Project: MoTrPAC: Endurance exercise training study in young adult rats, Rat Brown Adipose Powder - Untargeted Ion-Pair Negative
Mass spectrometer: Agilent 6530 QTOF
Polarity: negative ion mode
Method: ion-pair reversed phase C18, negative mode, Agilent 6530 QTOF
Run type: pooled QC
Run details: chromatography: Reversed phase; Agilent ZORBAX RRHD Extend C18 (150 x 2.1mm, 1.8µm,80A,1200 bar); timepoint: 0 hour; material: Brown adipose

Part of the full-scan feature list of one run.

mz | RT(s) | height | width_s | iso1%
1177.002 | 855 | 3.4e3 | 39 | -
1034.997 | 855 | 3.3e3 | 39 | 104
1012.989 | 855 | 3.1e3 | 35 | -
1060.995 | 855 | 3.1e3 | 32 | -
415.335 | 855 | 3.1e3 | 12 | -
1050.996 | 855 | 3.0e3 | 39 | -
1076.995 | 855 | 2.9e3 | 40 | -
925.989 | 855 | 2.3e3 | 9 | -
942.995 | 855 | 2.2e3 | 29 | -
1169.000 | 856 | 4.7e3 | 31 | -
1124.993 | 856 | 4.0e3 | 26 | -
1195.006 | 856 | 4.0e3 | 39 | -
1160.009 | 856 | 3.9e3 | 39 | -
1142.011 | 856 | 3.9e3 | 40 | -
1191.004 | 856 | 3.8e3 | 36 | 74
1180.014 | 856 | 3.6e3 | 46 | 113
1066.997 | 856 | 3.5e3 | 35 | 101
1052.004 | 856 | 3.5e3 | 37 | -
1082.006 | 856 | 3.4e3 | 48 | -
1002.992 | 856 | 3.3e3 | 21 | -
1146.006 | 856 | 2.9e3 | 10 | -
542.295 | 856 | 2.5e3 | 30 | -
573.285 | 856 | 2.4e3 | 10 | -
958.987 | 856 | 2.3e3 | 33 | -
957.992 | 856 | 2.3e3 | 10 | -
909.990 | 856 | 2.3e3 | 38 | -
950.986 | 856 | 2.1e3 | 25 | -
956.987 | 856 | 2.1e3 | 32 | -
316.907 | 857 | 9.2e3 | 27 | -
434.268 | 857 | 8.2e3 | 5 | 20
1116.995 | 857 | 4.2e3 | 23 | 99
1074.993 | 857 | 4.1e3 | 23 | -
1052.993 | 857 | 3.9e3 | 21 | -
1044.003 | 857 | 3.7e3 | 39 | -
1072.998 | 857 | 3.7e3 | 37 | -
1100.007 | 857 | 3.7e3 | 37 | -
1072.008 | 857 | 3.6e3 | 42 | -
1042.009 | 857 | 3.6e3 | 20 | -
1054.999 | 857 | 3.6e3 | 29 | -
996.987 | 857 | 3.6e3 | 31 | 88
1126.011 | 857 | 3.5e3 | 29 | -
1090.005 | 857 | 3.4e3 | 41 | -
1022.001 | 857 | 3.1e3 | 39 | 103
975.998 | 857 | 3.1e3 | 32 | -
402.282 | 857 | 2.9e3 | 42 | -
988.990 | 857 | 2.7e3 | 36 | -
62.986 | 857 | 2.7e3 | 64 | -
950.001 | 857 | 2.5e3 | 15 | -
920.989 | 857 | 2.0e3 | 33 | -
912.991 | 857 | 2.0e3 | 39 | -
919.997 | 857 | 2.0e3 | 16 | -
484.256 | 858 | 5.6e3 | 29 | -
1126.999 | 858 | 4.0e3 | 35 | -
1082.999 | 858 | 3.9e3 | 35 | -
1096.996 | 858 | 3.8e3 | 31 | -
1197.002 | 858 | 3.7e3 | 26 | -
1058.004 | 858 | 3.6e3 | 45 | -
1050.005 | 858 | 3.6e3 | 36 | -
1166.011 | 858 | 3.3e3 | 44 | -
1132.009 | 858 | 3.2e3 | 47 | -
1030.994 | 858 | 3.2e3 | 29 | -
958.000 | 858 | 3.0e3 | 33 | -
1000.001 | 858 | 2.9e3 | 34 | -
973.997 | 858 | 2.8e3 | 42 | -
927.993 | 858 | 2.6e3 | 31 | -
940.000 | 858 | 2.5e3 | 34 | -
913.988 | 858 | 2.2e3 | 34 | -
964.001 | 858 | 2.2e3 | 17 | -
399.307 | 858 | 2.1e3 | 45 | -
456.288 | 859 | 7.5e3 | 6 | 38
572.287 | 859 | 5.7e3 | 34 | -
266.200 | 859 | 4.8e3 | 8 | -
1176.010 | 859 | 4.2e3 | 41 | -
1088.008 | 859 | 3.9e3 | 39 | -
1070.001 | 859 | 3.9e3 | 38 | -
1111.001 | 859 | 3.8e3 | 33 | -
1150.012 | 859 | 3.8e3 | 36 | -
1196.015 | 859 | 3.7e3 | 43 | -
1114.009 | 859 | 3.7e3 | 41 | -
1153.004 | 859 | 3.7e3 | 35 | 101
1108.006 | 859 | 3.5e3 | 37 | -
1162.014 | 859 | 3.4e3 | 32 | -
954.000 | 859 | 3.4e3 | 28 | -
995.984 | 859 | 3.3e3 | 18 | -
329.193 | 859 | 2.7e3 | 7 | -
988.012 | 859 | 2.5e3 | 7 | -
924.982 | 859 | 2.3e3 | 39 | -
921.998 | 859 | 2.3e3 | 34 | -
512.286 | 859 | 2.3e3 | 32 | -
1188.014 | 860 | 4.3e3 | 38 | -
1080.006 | 860 | 3.9e3 | 34 | -
1048.003 | 860 | 3.8e3 | 30 | -
1130.009 | 860 | 3.6e3 | 39 | -
1003.997 | 860 | 3.5e3 | 29 | -
1062.999 | 860 | 3.3e3 | 23 | -
1108.995 | 860 | 3.1e3 | 20 | -
989.998 | 860 | 3.0e3 | 32 | -
1026.994 | 860 | 2.9e3 | 36 | -
952.003 | 860 | 2.8e3 | 9 | -
929.993 | 860 | 2.4e3 | 32 | -
